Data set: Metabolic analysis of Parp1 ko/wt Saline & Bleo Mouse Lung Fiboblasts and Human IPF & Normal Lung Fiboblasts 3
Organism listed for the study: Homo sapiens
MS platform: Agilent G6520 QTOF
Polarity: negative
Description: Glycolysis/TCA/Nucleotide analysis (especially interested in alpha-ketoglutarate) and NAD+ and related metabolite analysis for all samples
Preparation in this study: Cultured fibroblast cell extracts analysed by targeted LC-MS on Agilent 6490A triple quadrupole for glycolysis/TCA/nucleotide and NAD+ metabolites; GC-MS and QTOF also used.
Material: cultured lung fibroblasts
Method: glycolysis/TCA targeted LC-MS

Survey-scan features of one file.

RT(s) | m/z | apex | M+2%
194 | 135.044 | 5.6e2 | -
194 | 116.073 | 5.5e2 | -
194 | 380.984 | 5.5e2 | -
195 | 593.974 | 6.7e2 | -
195 | 467.301 | 6.2e2 | -
196 | 174.989 | 7.4e2 | -
197 | 304.062 | 8.7e2 | -
197 | 339.202 | 5.9e2 | -
197 | 761.556 | 5.3e2 | -
198 | 347.012 | 7.2e2 | -
198 | 1034.998 | 5.9e2 | -
199 | 733.498 | 1.0e3 | -
199 | 805.474 | 8.7e2 | -
199 | 803.463 | 6.4e2 | -
199 | 149.010 | 6.1e2 | -
199 | 1080.009 | 5.9e2 | -
199 | 1006.979 | 5.5e2 | -
199 | 438.296 | 5.2e2 | -
200 | 733.505 | 8.5e2 | -
200 | 476.280 | 7.9e2 | -
200 | 286.104 | 4.9e2 | -
201 | 250.142 | 9.8e2 | -
201 | 745.741 | 8.0e2 | -
201 | 192.959 | 6.5e2 | -
201 | 985.008 | 5.0e2 | -
202 | 151.049 | 6.8e2 | -
202 | 211.064 | 6.2e2 | -
202 | 673.480 | 5.0e2 | -
203 | 819.432 | 7.4e2 | -
203 | 645.125 | 6.9e2 | -
203 | 158.081 | 5.4e2 | -
204 | 223.077 | 7.1e2 | -
204 | 279.231 | 6.3e2 | -
205 | 174.992 | 9.1e2 | -
205 | 709.942 | 6.0e2 | -
205 | 828.994 | 5.6e2 | -
205 | 322.968 | 5.1e2 | -
205 | 158.125 | 5.1e2 | -
206 | 183.006 | 1.0e3 | -
206 | 897.019 | 9.6e2 | -
